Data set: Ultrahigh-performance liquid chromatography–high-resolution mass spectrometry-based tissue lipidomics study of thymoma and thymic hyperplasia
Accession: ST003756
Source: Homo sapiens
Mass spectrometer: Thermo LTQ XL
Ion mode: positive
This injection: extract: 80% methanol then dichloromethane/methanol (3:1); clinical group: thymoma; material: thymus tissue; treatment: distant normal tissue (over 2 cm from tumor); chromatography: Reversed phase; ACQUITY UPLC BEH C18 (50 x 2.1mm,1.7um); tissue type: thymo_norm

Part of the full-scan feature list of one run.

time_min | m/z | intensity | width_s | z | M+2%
13.99 | 358.367 | 2.6e4 | 138 | - | -
13.99 | 818.588 | 2.0e4 | 53 | 1 | -
13.99 | 845.606 | 8.1e3 | 68 | 1 | -
13.99 | 633.483 | 5.2e3 | 14 | 1 | -
14.01 | 791.560 | 9.7e3 | 29 | - | -
14.01 | 659.499 | 5.9e3 | 10 | - | -
14.01 | 803.660 | 5.2e3 | 13 | 1 | -
14.01 | 198.687 | 4.8e3 | 5 | - | -
14.02 | 488.392 | 6.1e3 | 36 | - | -
14.02 | 764.637 | 4.7e3 | 36 | 1 | -
14.02 | 464.371 | 4.2e3 | 87 | - | -
14.04 | 1134.784 | 1.7e4 | 10 | 1 | 27
14.04 | 643.524 | 1.2e4 | 10 | 1 | -
14.04 | 920.752 | 7.4e3 | 26 | - | -
14.04 | 1151.811 | 6.0e3 | 11 | 1 | -
14.04 | 923.770 | 5.5e3 | 29 | - | -
14.04 | 818.683 | 5.5e3 | 19 | - | -
14.04 | 829.676 | 5.4e3 | 30 | - | -
14.06 | 516.424 | 1.8e4 | 26 | 1 | -
14.06 | 430.407 | 1.8e4 | 45 | 1 | -
14.06 | 691.506 | 5.6e3 | 12 | 1 | -
14.06 | 552.568 | 5.3e3 | 9 | 1 | -
14.06 | 359.370 | 5.1e3 | 38 | - | -
14.06 | 402.392 | 3.8e3 | 37 | - | -
14.08 | 634.611 | 3.2e4 | 9 | 1 | -
14.09 | 948.784 | 3.2e4 | 18 | 1 | -
14.09 | 730.571 | 8.6e3 | 21 | 1 | -
14.09 | 657.583 | 4.7e3 | 19 | - | -
14.09 | 752.637 | 3.9e3 | 19 | 1 | -
14.11 | 827.668 | 8.8e3 | 12 | - | -
14.11 | 798.597 | 4.0e3 | 12 | 1 | -
14.11 | 819.687 | 4.0e3 | 18 | - | -
14.13 | 708.509 | 3.8e4 | 20 | - | -
14.13 | 976.815 | 1.6e4 | 15 | 1 | 16
14.13 | 596.595 | 1.3e4 | 27 | 1 | -
14.13 | 922.767 | 9.6e3 | 33 | - | -
14.13 | 946.766 | 9.4e3 | 22 | - | -
14.13 | 572.486 | 9.2e3 | 28 | 1 | -
14.13 | 824.613 | 6.0e3 | 12 | - | -
14.13 | 416.372 | 4.9e3 | 12 | - | -
14.13 | 304.299 | 4.4e3 | 77 | - | -
14.13 | 970.768 | 4.4e3 | 27 | - | -
14.13 | 600.518 | 4.1e3 | 29 | - | -
14.15 | 623.644 | 4.5e4 | 9 | 1 | -
14.15 | 1125.795 | 4.6e3 | 9 | - | -
14.15 | 828.688 | 3.9e3 | 9 | - | -
14.15 | 651.674 | 3.7e3 | 5 | - | -
14.17 | 1108.768 | 1.5e4 | 9 | 1 | -
14.17 | 760.582 | 1.0e4 | 13 | 1 | -
14.17 | 998.797 | 5.3e3 | 33 | 1 | -
14.18 | 664.586 | 2.6e4 | 8 | 1 | -
14.18 | 692.617 | 2.3e4 | 7 | 1 | -
14.18 | 974.798 | 2.0e4 | 14 | 1 | -
14.18 | 544.455 | 1.7e4 | 26 | - | -
14.18 | 800.652 | 1.6e4 | 14 | 1 | 19
14.18 | 921.755 | 4.9e3 | 23 | - | -
14.18 | 801.684 | 4.8e3 | 12 | - | -
14.18 | 1001.817 | 4.5e3 | 9 | - | -
14.20 | 656.580 | 1.0e4 | 28 | - | -
14.20 | 640.575 | 8.2e3 | 7 | - | -
14.20 | 682.596 | 7.8e3 | 12 | 1 | -
14.20 | 102.129 | 4.0e3 | 11 | - | -
14.22 | 716.638 | 1.5e4 | 7 | 1 | -
14.22 | 675.673 | 5.9e3 | 6 | - | -
14.24 | 852.681 | 2.0e4 | 11 | 1 | 13
14.24 | 630.616 | 1.0e4 | 7 | 1 | -
14.25 | 113.107 | 7.2e4 | 5 | - | -
14.25 | 813.532 | 1.0e4 | 9 | - | -
14.25 | 813.428 | 7.4e3 | 8 | 2 | -
14.25 | 688.606 | 6.9e3 | 10 | 1 | -
14.25 | 973.787 | 4.8e3 | 19 | - | -
14.25 | 813.271 | 4.3e3 | 4 | - | -
14.25 | 814.895 | 3.7e3 | 6 | - | -
14.27 | 883.645 | 7.8e4 | 9 | 1 | 11
14.27 | 825.659 | 2.8e4 | 8 | 2 | -
14.27 | 814.801 | 9.6e3 | 8 | 1 | -
14.27 | 951.631 | 9.2e3 | 6 | 1 | -
14.27 | 203.549 | 8.5e3 | 8 | - | -
14.27 | 851.635 | 8.0e3 | 9 | - | -
14.27 | 814.834 | 6.9e3 | 8 | - | -
14.27 | 813.923 | 6.2e3 | 9 | - | -
14.27 | 814.925 | 5.8e3 | 8 | - | -
14.27 | 813.375 | 5.3e3 | 14 | 2 | -
14.27 | 813.312 | 5.3e3 | 6 | - | -
14.27 | 814.850 | 5.3e3 | 7 | - | -
14.27 | 812.690 | 5.1e3 | 4 | - | -
14.27 | 813.459 | 5.0e3 | 9 | 2 | -
14.27 | 813.358 | 4.8e3 | 6 | - | -
14.29 | 835.662 | 6.6e4 | 9 | 1 | 9
14.29 | 203.423 | 1.7e4 | 13 | 2 | -
14.29 | 732.588 | 1.4e4 | 9 | 1 | -
14.29 | 1017.622 | 1.1e4 | 10 | 1 | -
14.29 | 813.470 | 1.0e4 | 8 | 3 | -
14.29 | 813.451 | 1.0e4 | 6 | 3 | -
14.29 | 203.674 | 8.9e3 | 12 | - | -
14.29 | 813.478 | 7.9e3 | 14 | 3 | -
14.29 | 814.814 | 7.9e3 | 11 | - | -
14.29 | 813.331 | 6.7e3 | 7 | 2 | -
14.29 | 813.383 | 6.5e3 | 10 | 2 | -
14.29 | 814.912 | 6.2e3 | 8 | 1 | -
14.29 | 813.410 | 5.4e3 | 13 | 2 | -
14.29 | 816.387 | 5.0e3 | 11 | - | -
14.29 | 813.972 | 4.8e3 | 6 | 2 | -
14.29 | 813.304 | 4.7e3 | 6 | - | -
14.29 | 813.392 | 4.6e3 | 9 | 2 | -
14.29 | 813.280 | 4.1e3 | 7 | - | -
14.30 | 814.714 | 4.4e4 | 10 | 1 | 26
14.30 | 972.730 | 3.5e4 | 7 | 1 | 15
14.30 | 815.667 | 1.7e4 | 11 | - | -
14.30 | 892.673 | 1.2e4 | 14 | 1 | -
14.30 | 198.688 | 8.7e3 | 20 | - | -
14.30 | 814.867 | 8.0e3 | 6 | - | -
14.30 | 813.368 | 5.9e3 | 8 | 2 | -
14.30 | 813.401 | 5.6e3 | 13 | 2 | -
14.30 | 813.214 | 3.8e3 | 6 | - | -
14.32 | 813.635 | 2.4e4 | 11 | 1 | 14
14.32 | 813.752 | 2.1e4 | 12 | 1 | -
14.32 | 813.558 | 1.6e4 | 10 | 1 | -
14.32 | 814.941 | 4.3e3 | 8 | - | -
14.34 | 787.593 | 1.1e4 | 9 | 1 | -
14.34 | 814.586 | 7.7e3 | 10 | - | -
14.34 | 198.685 | 7.3e3 | 13 | - | -
14.34 | 814.015 | 4.9e3 | 14 | 2 | -
14.34 | 780.633 | 4.5e3 | 41 | - | -
14.34 | 855.648 | 4.3e3 | 9 | - | -
14.34 | 531.522 | 4.2e3 | 10 | - | -
14.35 | 812.656 | 1.6e4 | 10 | 2 | -
14.35 | 813.815 | 9.4e3 | 15 | 1 | -
14.35 | 200.132 | 5.6e3 | 6 | - | -
14.35 | 965.606 | 4.0e3 | 12 | - | -
14.35 | 825.619 | 3.9e3 | 8 | - | -
14.37 | 809.649 | 3.0e4 | 9 | 1 | -
14.37 | 842.659 | 2.7e4 | 10 | 1 | 14
14.37 | 594.580 | 2.6e4 | 8 | 1 | -
14.37 | 812.652 | 1.7e4 | 10 | 2 | -
14.37 | 196.809 | 1.4e4 | 10 | - | -
14.37 | 788.789 | 5.6e3 | 5 | - | -
14.37 | 197.170 | 5.5e3 | 10 | - | -
14.37 | 925.616 | 4.7e3 | 13 | - | -
14.37 | 787.376 | 3.8e3 | 5 | - | -
14.38 | 632.632 | 5.4e4 | 7 | 1 | -
14.38 | 857.629 | 4.3e4 | 10 | 1 | 12
14.38 | 814.730 | 1.5e4 | 11 | - | -
14.38 | 946.715 | 1.3e4 | 10 | 1 | 24
14.38 | 196.920 | 1.1e4 | 10 | - | -
14.38 | 639.637 | 6.9e3 | 8 | - | -
14.38 | 991.608 | 6.8e3 | 9 | 1 | -
14.38 | 794.742 | 5.9e3 | 26 | - | -
14.38 | 795.672 | 4.2e3 | 14 | - | -
14.38 | 769.653 | 3.7e3 | 11 | - | -
14.40 | 647.457 | 7.0e4 | 9 | 1 | 9
14.40 | 787.706 | 4.4e4 | 8 | 1 | -
14.40 | 799.645 | 1.1e4 | 4 | 2 | -
14.40 | 866.658 | 9.1e3 | 8 | 1 | -
14.40 | 787.533 | 8.1e3 | 5 | - | -
14.40 | 198.690 | 7.7e3 | 15 | - | -
14.40 | 826.676 | 7.5e3 | 13 | - | -
14.40 | 628.599 | 6.5e3 | 15 | 1 | -
14.40 | 429.161 | 5.7e3 | 12 | - | -
14.42 | 691.670 | 6.8e4 | 8 | 1 | 8
14.42 | 787.727 | 1.7e4 | 9 | 1 | 19
14.42 | 813.616 | 1.2e4 | 10 | - | -
14.42 | 628.549 | 9.4e3 | 44 | 1 | -
14.42 | 198.692 | 6.8e3 | 12 | - | -
14.42 | 617.990 | 4.3e3 | 16 | - | -
14.42 | 926.621 | 3.9e3 | 9 | - | -
14.43 | 113.107 | 7.9e4 | 10 | - | -
14.43 | 654.565 | 3.3e4 | 8 | 1 | -
14.43 | 878.696 | 6.1e3 | 9 | - | -
14.43 | 602.586 | 5.6e3 | 13 | - | -
14.45 | 682.596 | 6.8e4 | 7 | 1 | 7
14.45 | 665.654 | 5.9e4 | 7 | 1 | 9
14.45 | 893.668 | 4.8e3 | 6 | - | -
14.47 | 896.710 | 2.1e4 | 5 | 1 | 16
14.47 | 273.493 | 9.0e3 | 20 | - | -
14.47 | 752.637 | 3.8e3 | 58 | - | -
14.48 | 924.741 | 4.2e4 | 6 | 1 | 26
14.48 | 504.511 | 1.3e4 | 14 | 1 | -
14.48 | 868.675 | 1.0e4 | 12 | 1 | -
14.48 | 771.636 | 5.7e3 | 13 | 1 | -
14.48 | 686.554 | 4.1e3 | 26 | - | -
14.48 | 921.755 | 3.9e3 | 27 | - | -
14.50 | 113.107 | 7.9e4 | 10 | - | -
14.50 | 544.455 | 1.8e4 | 23 | 1 | -
14.50 | 780.668 | 8.7e3 | 10 | 1 | -
14.50 | 283.018 | 4.8e3 | 42 | - | -
14.50 | 692.616 | 4.2e3 | 8 | - | -
14.52 | 698.253 | 3.1e4 | 11 | 1 | 34
14.52 | 622.611 | 2.7e4 | 7 | 1 | -
14.52 | 998.798 | 7.7e3 | 26 | 1 | -
14.52 | 944.751 | 5.1e3 | 28 | - | -
14.53 | 494.564 | 7.0e3 | 19 | 1 | -
14.53 | 573.489 | 5.8e3 | 23 | - | -
14.53 | 654.601 | 5.8e3 | 7 | - | -
14.53 | 470.418 | 5.4e3 | 14 | - | -
14.53 | 632.606 | 5.3e3 | 25 | - | -
14.53 | 658.622 | 5.1e3 | 25 | 1 | -
14.53 | 971.770 | 3.8e3 | 46 | - | -
14.53 | 990.791 | 3.8e3 | 8 | - | -
14.53 | 425.361 | 3.8e3 | 14 | - | -
